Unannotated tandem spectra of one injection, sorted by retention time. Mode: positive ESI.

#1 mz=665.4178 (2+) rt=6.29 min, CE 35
120.976 (161); 124.080 (154); 126.590 (138); 133.085 (1000); 135.078 (147); 138.737 (138); 146.944 (194); 147.338 (164); 147.348 (271); 147.358 (389); 147.366 (257); 147.376 (266); 147.384 (152); 155.098 (200); 155.924 (155); 168.720 (156); 173.462 (413); 177.111 (601); 189.695 (197); 227.596 (184); 746.110 (226); 938.699 (241)

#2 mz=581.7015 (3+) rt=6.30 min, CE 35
142.890 (87); 168.866 (94); 173.435 (113); 173.457 (1000); 177.111 (266); 206.010 (101); 221.138 (130); 309.112 (109); 384.008 (106); 537.533 (128); 690.299 (133); 807.184 (121)

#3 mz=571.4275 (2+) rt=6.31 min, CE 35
123.977 (98); 128.347 (81); 133.085 (649); 148.019 (80); 173.454 (262); 173.463 (1000); 177.111 (309); 182.053 (99); 185.329 (102); 186.755 (101); 186.868 (108); 221.138 (171); 221.639 (122); 243.151 (112); 249.120 (117); 337.246 (111); 458.714 (123); 658.794 (121); 782.523 (142)

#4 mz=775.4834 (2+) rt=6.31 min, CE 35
133.085 (612); 136.228 (84); 140.942 (80); 149.639 (80); 173.457 (1000); 177.111 (155); 185.763 (91); 212.913 (96); 219.567 (105); 221.138 (160); 238.898 (100); 251.681 (104); 255.043 (108); 484.297 (141); 564.911 (117); 615.770 (116); 695.950 (103); 1076.610 (122); 1393.794 (156)

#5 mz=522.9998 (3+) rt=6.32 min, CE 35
133.085 (1000); 157.965 (121); 170.276 (139); 173.460 (327); 177.112 (451); 190.332 (126); 221.138 (308); 283.175 (176); 315.257 (159); 353.215 (146); 354.454 (151); 467.835 (161); 640.784 (177)

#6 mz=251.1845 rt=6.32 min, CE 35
59.049 (1000); 66.098 (206); 98.984 (534); 119.078 (209); 175.125 (218)

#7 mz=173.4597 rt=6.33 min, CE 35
66.991 (684); 67.997 (774); 84.983 (855); 102.129 (784); 109.982 (820); 159.965 (1000)

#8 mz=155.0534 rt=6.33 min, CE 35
55.054 (1000); 55.335 (832); 60.634 (811); 82.673 (798); 135.301 (867)

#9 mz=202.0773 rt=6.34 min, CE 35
86.904 (27); 102.091 (36); 105.685 (26); 107.616 (31); 122.794 (29); 153.558 (27); 156.278 (32); 173.455 (139); 173.465 (126); 202.077 (1000)

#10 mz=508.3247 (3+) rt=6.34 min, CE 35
133.085 (1000); 147.311 (121); 147.345 (172); 147.353 (211); 147.362 (232); 147.372 (130); 147.380 (129); 173.456 (154); 173.464 (170); 177.111 (345); 181.387 (127); 217.000 (121); 221.137 (281); 247.824 (128); 330.155 (124); 353.217 (186); 421.693 (135); 491.429 (382); 642.143 (130); 642.208 (135); 785.490 (148); 1364.783 (142)

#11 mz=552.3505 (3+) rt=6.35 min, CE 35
157.898 (75); 173.460 (1000); 173.927 (79); 177.111 (326); 189.201 (87); 199.124 (102); 221.137 (141); 221.640 (108); 241.809 (96); 300.562 (112); 417.050 (95); 503.885 (113); 535.455 (351); 817.450 (107); 1472.348 (111); 1656.872 (126)

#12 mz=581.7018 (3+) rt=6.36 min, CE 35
144.161 (102); 148.906 (120); 157.722 (101); 162.422 (102); 173.456 (1000); 173.465 (783); 177.111 (532); 199.125 (133); 221.138 (143); 242.694 (131); 243.218 (126); 282.278 (196); 283.244 (139); 288.707 (134); 332.518 (134); 391.704 (143); 432.434 (144); 517.027 (136); 534.477 (136); 583.356 (128); 628.001 (158); 948.234 (167)

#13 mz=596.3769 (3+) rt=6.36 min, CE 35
147.338 (166); 147.347 (379); 147.356 (562); 147.364 (476); 147.372 (404); 149.147 (216); 155.087 (248); 173.458 (702); 177.111 (1000); 221.137 (752); 249.463 (275); 283.174 (339); 323.360 (267); 327.199 (322); 395.370 (336); 421.859 (316); 579.481 (915); 1150.865 (306)

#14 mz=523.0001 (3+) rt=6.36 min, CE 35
133.085 (656); 151.279 (70); 159.671 (69); 173.458 (1000); 177.112 (239); 199.490 (78); 221.137 (182); 241.956 (79); 255.242 (85); 264.857 (77); 283.175 (79); 316.664 (85); 412.353 (87); 489.208 (85); 495.010 (91); 495.052 (87); 666.853 (94); 678.855 (105); 931.801 (104); 1276.746 (91); 1486.836 (87); 1508.950 (111)

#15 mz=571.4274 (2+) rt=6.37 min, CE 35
114.619 (77); 117.091 (105); 133.085 (679); 134.088 (138); 159.321 (115); 173.460 (1000); 177.111 (416); 221.138 (195); 232.138 (141); 235.182 (110); 277.072 (117); 347.776 (120); 382.996 (118); 403.494 (192); 736.150 (143)

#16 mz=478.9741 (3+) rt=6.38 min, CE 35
124.080 (90); 129.889 (82); 133.085 (503); 135.810 (101); 137.649 (88); 173.457 (1000); 177.112 (226); 179.500 (115); 202.399 (122); 207.814 (121); 208.490 (111); 221.138 (184); 279.015 (143); 297.300 (123); 321.483 (129); 424.108 (147); 458.741 (136); 504.615 (142); 624.299 (137); 916.266 (152); 990.257 (155); 1168.784 (134)

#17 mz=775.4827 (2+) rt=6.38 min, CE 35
131.070 (84); 133.085 (702); 173.458 (1000); 173.740 (93); 177.112 (271); 204.638 (96); 229.650 (103); 239.386 (87); 243.813 (100); 249.192 (100); 301.325 (108); 306.166 (107); 353.216 (112); 593.557 (112); 627.901 (113); 682.967 (132); 720.354 (108); 747.154 (121); 1067.859 (121); 1152.339 (114); 1206.146 (128); 1247.406 (132)

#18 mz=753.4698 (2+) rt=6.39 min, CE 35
133.085 (823); 140.955 (74); 161.195 (79); 164.870 (95); 173.454 (431); 173.463 (1000); 176.665 (100); 177.112 (442); 199.125 (150); 221.137 (237); 247.214 (130); 308.379 (119); 642.279 (109); 756.527 (114); 1404.685 (148)

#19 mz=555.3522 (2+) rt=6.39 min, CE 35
133.085 (1000); 147.344 (371); 147.353 (541); 147.362 (453); 147.372 (354); 147.380 (368); 173.458 (597); 177.112 (448); 196.454 (275); 221.137 (588); 243.151 (365); 303.362 (244); 322.091 (259); 371.229 (292); 406.057 (251); 438.991 (299); 466.224 (270); 573.467 (297); 588.540 (338); 873.746 (284); 897.163 (287); 971.852 (304)

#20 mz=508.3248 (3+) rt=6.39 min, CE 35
133.085 (1000); 149.060 (100); 169.348 (105); 171.338 (108); 173.455 (500); 173.466 (250); 177.111 (438); 178.544 (112); 199.125 (178); 221.138 (196); 232.255 (109); 283.175 (143); 285.068 (122); 303.309 (144); 378.087 (128); 420.540 (192); 491.429 (515); 525.122 (130); 539.031 (121); 556.006 (128); 626.362 (139); 1153.220 (157)

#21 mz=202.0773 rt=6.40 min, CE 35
85.885 (41); 102.091 (43); 117.998 (30); 120.986 (39); 121.927 (30); 153.039 (43); 202.077 (1000)

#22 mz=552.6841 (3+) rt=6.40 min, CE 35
153.004 (103); 154.208 (115); 157.488 (106); 160.845 (122); 173.457 (1000); 173.466 (354); 177.111 (557); 221.138 (257); 234.692 (140); 251.665 (141); 535.458 (247); 684.378 (139); 824.516 (153); 1184.383 (153); 1238.791 (149)

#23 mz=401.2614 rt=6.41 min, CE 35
70.094 (343); 89.059 (1000); 133.085 (624); 159.014 (322); 189.865 (343); 191.951 (364); 308.711 (404)

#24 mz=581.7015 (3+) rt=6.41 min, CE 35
163.384 (129); 173.456 (1000); 173.465 (437); 177.112 (324); 178.116 (189); 219.569 (154); 221.138 (268); 242.445 (143); 255.626 (150); 275.132 (141); 282.278 (204); 352.869 (150); 353.217 (198); 431.536 (143); 471.398 (180); 784.789 (210); 908.834 (145); 1091.565 (201)

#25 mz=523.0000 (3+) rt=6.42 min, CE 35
133.085 (894); 155.099 (98); 165.853 (103); 173.457 (1000); 173.467 (259); 177.111 (514); 199.125 (132); 199.340 (102); 207.638 (97); 221.137 (379); 253.134 (102); 265.164 (146); 286.893 (101); 331.103 (136); 350.526 (107); 353.218 (151); 371.228 (120); 458.225 (133); 527.974 (133); 606.782 (133); 785.493 (119); 972.012 (120)

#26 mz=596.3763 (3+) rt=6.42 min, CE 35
147.345 (342); 147.354 (650); 147.363 (613); 147.371 (479); 147.379 (452); 173.460 (823); 177.111 (1000); 199.124 (372); 203.805 (319); 221.137 (485); 251.662 (327); 334.628 (333); 347.424 (363); 385.349 (336); 465.254 (357); 513.630 (316); 579.480 (601); 638.736 (336); 1510.914 (357); 1723.319 (355); 1767.241 (375); 1774.787 (353)

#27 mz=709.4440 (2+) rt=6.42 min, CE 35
129.488 (67); 132.166 (69); 133.085 (688); 151.722 (76); 172.892 (75); 173.436 (86); 173.451 (146); 173.461 (1000); 177.111 (423); 185.832 (75); 198.069 (84); 219.070 (99); 221.138 (238); 235.538 (86); 464.097 (114); 496.270 (134); 536.141 (109); 552.332 (144); 628.524 (100); 664.454 (182); 956.008 (130); 1268.062 (105)

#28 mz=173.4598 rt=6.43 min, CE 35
53.464 (97); 57.901 (83); 66.673 (92); 67.153 (84); 69.156 (98); 91.797 (99); 121.120 (110); 121.389 (95); 142.297 (87); 146.134 (100); 150.717 (102); 173.462 (1000)

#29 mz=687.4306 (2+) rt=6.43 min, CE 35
125.980 (72); 129.963 (82); 131.070 (95); 132.292 (83); 133.085 (991); 134.089 (90); 135.322 (83); 144.411 (84); 173.457 (1000); 177.111 (481); 177.852 (82); 186.094 (89); 199.125 (206); 221.138 (430); 299.234 (126); 301.018 (104); 312.546 (106); 369.283 (117); 423.890 (130); 435.147 (118); 1339.451 (135)

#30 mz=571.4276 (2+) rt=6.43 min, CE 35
133.085 (879); 134.089 (164); 143.915 (131); 169.157 (114); 173.400 (138); 173.456 (1000); 173.466 (363); 177.111 (524); 185.193 (146); 221.138 (227); 229.652 (210); 229.671 (133); 233.326 (134); 352.425 (141); 398.085 (127); 399.950 (146); 416.214 (163); 448.518 (143); 467.162 (138); 481.718 (182); 518.455 (147); 531.386 (150)

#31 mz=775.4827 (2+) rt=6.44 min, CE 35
133.085 (510); 158.916 (66); 173.459 (1000); 177.112 (227); 201.339 (71); 221.138 (117); 243.152 (102); 247.049 (85); 247.250 (81); 254.273 (81); 263.674 (88); 274.428 (86); 283.174 (100); 308.010 (78); 749.077 (91); 894.902 (91)

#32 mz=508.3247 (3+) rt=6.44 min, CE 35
129.035 (89); 130.392 (104); 131.070 (139); 133.085 (1000); 153.096 (104); 157.465 (104); 173.459 (226); 177.111 (642); 197.667 (112); 199.124 (157); 214.848 (119); 221.137 (367); 270.631 (131); 302.124 (129); 307.107 (131); 346.793 (139); 358.975 (152); 393.420 (126); 491.429 (435); 594.262 (137); 630.882 (133); 830.831 (163)

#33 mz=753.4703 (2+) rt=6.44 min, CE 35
133.085 (1000); 161.437 (113); 173.458 (878); 177.111 (399); 184.239 (123); 187.054 (112); 198.393 (113); 199.125 (116); 221.138 (277); 234.434 (134); 239.147 (128); 243.151 (130); 251.664 (151); 265.164 (138); 296.712 (123); 306.720 (125); 405.554 (125); 564.643 (135); 650.842 (139); 753.474 (134); 1268.782 (171); 1449.024 (154)

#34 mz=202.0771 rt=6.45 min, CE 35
72.542 (36); 81.128 (31); 114.133 (36); 140.790 (39); 173.458 (177); 202.077 (1000)

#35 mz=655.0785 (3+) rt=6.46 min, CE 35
160.132 (136); 169.474 (137); 173.456 (1000); 173.465 (686); 219.239 (137); 226.118 (178); 227.063 (136); 306.807 (178); 441.836 (150); 447.988 (187); 581.281 (165); 1035.980 (186); 1096.084 (174); 1481.497 (200); 1498.359 (202); 1697.673 (198); 1920.896 (327)

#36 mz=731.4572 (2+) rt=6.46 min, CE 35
133.085 (818); 173.457 (1000); 173.467 (204); 177.111 (456); 177.119 (78); 180.471 (95); 200.557 (107); 204.281 (91); 211.972 (93); 221.137 (219); 232.992 (92); 250.504 (95); 296.849 (121); 332.124 (108); 371.367 (117); 406.522 (113); 432.839 (102); 464.580 (109); 537.255 (115); 731.456 (154); 993.776 (135); 1244.778 (114)

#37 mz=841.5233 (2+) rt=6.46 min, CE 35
173.452 (181); 173.462 (1000); 177.111 (274); 205.509 (93); 207.627 (94); 221.136 (139); 236.784 (92); 263.962 (102); 278.359 (105); 283.175 (99); 295.387 (108); 344.509 (91); 443.396 (106); 507.143 (101); 528.909 (101); 833.011 (153); 934.593 (116); 1016.455 (123); 1088.449 (109); 1132.865 (117); 1268.783 (158); 1380.909 (126)

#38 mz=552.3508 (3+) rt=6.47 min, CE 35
144.376 (78); 173.460 (1000); 177.112 (398); 190.119 (85); 199.125 (106); 206.027 (95); 220.881 (79); 221.138 (207); 226.453 (78); 228.276 (98); 243.151 (94); 258.355 (78); 265.165 (100); 283.174 (130); 359.360 (80); 535.455 (261); 554.681 (90); 563.453 (100); 613.979 (90); 1559.928 (102); 1585.515 (115); 1642.447 (96)

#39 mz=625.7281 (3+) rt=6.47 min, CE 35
151.410 (270); 158.743 (322); 173.463 (397); 177.111 (1000); 199.124 (349); 221.138 (493); 232.498 (316); 256.164 (344); 279.855 (369); 285.559 (309); 637.442 (383); 745.409 (426); 818.589 (404); 973.352 (403); 1092.495 (432); 1475.664 (448); 1555.947 (444)

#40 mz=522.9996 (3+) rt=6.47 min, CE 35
133.085 (1000); 142.641 (93); 173.453 (154); 173.463 (822); 173.977 (88); 177.111 (376); 183.498 (93); 189.492 (94); 198.119 (94); 199.125 (183); 221.137 (150); 265.163 (156); 283.175 (130); 301.108 (97); 410.884 (102); 592.267 (116); 608.385 (141); 621.024 (124); 1540.901 (117)

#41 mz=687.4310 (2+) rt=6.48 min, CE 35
133.085 (985); 134.945 (78); 135.706 (82); 141.076 (83); 173.457 (1000); 173.467 (175); 177.111 (459); 199.124 (106); 221.138 (201); 221.639 (107); 283.174 (149); 392.398 (126); 453.463 (108); 498.810 (100); 516.970 (101); 687.434 (164); 706.782 (139); 759.607 (111)

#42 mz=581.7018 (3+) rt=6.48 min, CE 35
155.098 (148); 173.458 (1000); 177.112 (634); 199.124 (269); 207.638 (146); 221.137 (299); 245.316 (141); 250.961 (116); 252.571 (107); 254.635 (116); 282.278 (189); 300.191 (117); 329.263 (124); 382.097 (139); 386.505 (112); 537.534 (200); 671.820 (114); 738.857 (138); 782.873 (128); 784.475 (134); 797.497 (138); 1136.539 (128)

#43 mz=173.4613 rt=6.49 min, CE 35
53.861 (80); 57.057 (78); 59.201 (77); 69.336 (72); 74.937 (76); 77.765 (85); 87.481 (83); 97.753 (85); 123.509 (76); 136.299 (79); 140.158 (84); 173.460 (1000)

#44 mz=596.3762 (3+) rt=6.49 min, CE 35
144.129 (89); 155.552 (91); 164.720 (89); 173.461 (1000); 177.112 (343); 184.617 (91); 198.152 (94); 199.124 (128); 201.874 (95); 216.832 (110); 221.137 (210); 221.640 (118); 224.890 (94); 232.641 (106); 243.152 (117); 301.729 (99); 303.514 (127); 309.191 (112); 365.630 (127); 579.483 (342); 652.249 (137); 749.683 (113)

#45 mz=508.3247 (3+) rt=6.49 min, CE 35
129.774 (92); 133.085 (1000); 150.696 (109); 173.457 (285); 173.465 (109); 177.112 (602); 221.137 (265); 236.750 (113); 243.149 (154); 250.147 (106); 261.686 (99); 286.611 (103); 293.172 (119); 451.015 (117); 470.990 (117); 491.429 (365); 520.911 (138); 576.792 (117); 674.811 (117); 794.191 (123); 808.673 (117); 1034.815 (130)

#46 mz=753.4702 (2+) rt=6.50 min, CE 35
133.085 (973); 139.749 (78); 144.788 (79); 145.215 (96); 173.457 (1000); 177.111 (447); 185.794 (96); 196.561 (97); 209.736 (86); 221.138 (222); 269.720 (106); 280.546 (108); 290.615 (116); 317.140 (117); 476.637 (107); 1137.705 (149)

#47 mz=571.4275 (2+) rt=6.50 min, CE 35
124.281 (170); 125.601 (189); 133.085 (1000); 135.056 (177); 146.939 (185); 147.344 (256); 147.353 (370); 147.362 (457); 147.370 (279); 147.380 (202); 160.415 (177); 170.779 (199); 173.455 (243); 173.463 (375); 177.111 (572); 183.082 (199); 184.975 (178); 185.372 (195); 330.403 (219); 360.158 (204); 552.483 (225); 794.224 (219)

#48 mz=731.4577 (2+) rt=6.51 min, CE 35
131.070 (129); 133.085 (748); 142.669 (83); 144.566 (91); 151.406 (85); 161.448 (92); 173.456 (1000); 173.466 (430); 177.112 (368); 179.203 (112); 193.567 (116); 216.372 (114); 221.137 (130); 243.535 (105); 264.210 (110); 290.345 (117); 337.831 (99); 803.378 (144); 806.813 (148); 1420.396 (139)

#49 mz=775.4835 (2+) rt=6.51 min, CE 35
131.070 (86); 133.085 (652); 136.988 (86); 173.461 (1000); 177.111 (186); 180.330 (82); 201.255 (87); 221.139 (99); 228.506 (82); 239.671 (80); 253.582 (90); 265.163 (88); 287.787 (92); 298.976 (89); 315.569 (79); 419.637 (91); 631.707 (91); 795.083 (95); 1048.644 (123); 1307.933 (99); 1395.411 (91); 1470.242 (100)

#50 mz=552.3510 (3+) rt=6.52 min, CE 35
153.350 (91); 154.521 (114); 173.458 (1000); 173.479 (111); 177.112 (597); 185.531 (112); 199.125 (307); 221.137 (327); 229.649 (125); 229.966 (143); 241.339 (120); 313.204 (118); 371.224 (134); 535.455 (358); 637.881 (132); 660.118 (163)

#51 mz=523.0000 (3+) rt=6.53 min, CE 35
131.070 (116); 133.085 (886); 139.527 (91); 173.462 (1000); 177.112 (590); 199.124 (145); 221.137 (372); 228.134 (126); 279.846 (118); 419.777 (151); 600.131 (134); 722.392 (160)

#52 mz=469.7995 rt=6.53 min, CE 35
87.044 (433); 89.059 (1000); 109.148 (473); 144.149 (397); 324.221 (425); 330.950 (416); 445.358 (399); 447.534 (417)

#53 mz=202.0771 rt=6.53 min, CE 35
55.212 (31); 61.738 (29); 63.487 (27); 73.298 (31); 105.160 (29); 129.780 (33); 147.342 (43); 147.352 (53); 147.361 (54); 147.373 (33); 173.458 (61); 195.191 (31); 202.077 (1000)

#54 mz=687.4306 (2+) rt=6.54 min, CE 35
122.354 (62); 131.070 (77); 133.085 (1000); 134.901 (72); 140.857 (70); 144.417 (70); 164.901 (77); 173.453 (172); 173.462 (949); 177.111 (436); 214.768 (80); 221.138 (235); 229.651 (115); 251.664 (96); 371.228 (92); 422.596 (100); 678.915 (131); 679.420 (112); 1048.635 (103); 1115.972 (113)

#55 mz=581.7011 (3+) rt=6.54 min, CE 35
143.124 (108); 152.327 (112); 163.985 (129); 167.478 (137); 173.454 (557); 173.464 (1000); 177.112 (545); 199.125 (161); 207.950 (136); 221.137 (226); 282.279 (136); 389.131 (164); 480.574 (176); 491.203 (156); 537.533 (268); 538.771 (164); 668.337 (168); 954.125 (157); 1708.513 (174)

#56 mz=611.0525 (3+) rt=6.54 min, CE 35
151.028 (73); 156.767 (81); 163.951 (86); 168.742 (85); 173.462 (1000); 177.111 (315); 180.914 (87); 194.426 (94); 199.126 (83); 204.402 (88); 221.137 (183); 233.451 (93); 250.166 (91); 264.779 (101); 295.276 (102); 356.069 (138); 442.738 (121); 496.714 (118); 595.589 (129)

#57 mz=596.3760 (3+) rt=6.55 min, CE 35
151.505 (135); 173.456 (1000); 173.466 (338); 173.574 (158); 177.111 (576); 179.718 (147); 193.434 (140); 199.125 (239); 221.137 (525); 243.150 (188); 256.660 (157); 278.451 (173); 283.175 (159); 295.480 (148); 373.603 (166); 566.385 (193); 579.482 (351); 885.175 (203); 1740.964 (184)

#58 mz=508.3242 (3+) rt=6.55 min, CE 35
133.085 (1000); 133.179 (91); 154.631 (118); 173.455 (518); 173.464 (662); 177.111 (658); 183.979 (99); 185.452 (106); 188.819 (115); 199.125 (169); 217.528 (106); 221.137 (286); 239.968 (100); 380.781 (114); 436.953 (121); 491.431 (498); 564.501 (121); 587.929 (129); 635.383 (121); 917.755 (145); 981.864 (129); 1228.419 (130)

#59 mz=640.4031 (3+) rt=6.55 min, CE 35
155.699 (99); 167.767 (88); 170.217 (89); 171.321 (107); 171.632 (84); 173.461 (1000); 177.111 (258); 228.304 (102); 277.131 (106); 341.601 (146); 406.727 (132); 439.389 (120); 574.457 (123); 623.506 (237); 1118.807 (150); 1397.529 (142); 1427.739 (150); 1663.853 (151); 1921.183 (132)

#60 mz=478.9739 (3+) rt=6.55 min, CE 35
133.085 (337); 142.668 (92); 171.505 (87); 173.453 (231); 173.462 (1000); 177.111 (136); 199.125 (149); 204.877 (86); 221.138 (135); 233.344 (124); 237.174 (106); 263.095 (117); 299.817 (108); 498.302 (118); 507.333 (103); 533.961 (105); 575.237 (111); 784.503 (117)

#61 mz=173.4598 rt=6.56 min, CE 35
53.866 (106); 64.097 (97); 66.566 (119); 79.581 (104); 86.830 (96); 99.984 (124); 101.717 (121); 105.120 (109); 128.303 (113); 130.647 (105); 173.458 (1000)

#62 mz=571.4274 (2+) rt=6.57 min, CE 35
125.709 (270); 133.085 (1000); 134.088 (278); 147.330 (261); 147.339 (372); 147.349 (519); 147.359 (620); 147.369 (490); 147.378 (372); 147.457 (242); 160.269 (232); 173.458 (560); 177.111 (738); 198.975 (243); 221.138 (780); 227.800 (297); 276.279 (315); 334.568 (279); 484.784 (285); 533.048 (394); 1010.903 (349); 1087.850 (339)

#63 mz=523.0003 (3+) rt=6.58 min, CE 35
133.085 (1000); 173.457 (991); 173.466 (194); 177.111 (345); 188.919 (122); 199.125 (147); 201.233 (116); 221.137 (340); 265.274 (127); 281.078 (125); 288.169 (133); 292.560 (111); 331.845 (140); 344.026 (149); 355.201 (130); 376.838 (120); 495.021 (131); 658.629 (138); 691.342 (138); 776.751 (126); 990.502 (151); 1248.602 (146)

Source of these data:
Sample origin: Homo sapiens
MS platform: Obitrap ID-X Tribrid
Method: HILIC, positive ESI, metabolomics
Material: tibial bone
Decomposition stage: Fresh
Time: 2-10 days (fresh, pre-placement)
Clinical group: deceased body donor
Study: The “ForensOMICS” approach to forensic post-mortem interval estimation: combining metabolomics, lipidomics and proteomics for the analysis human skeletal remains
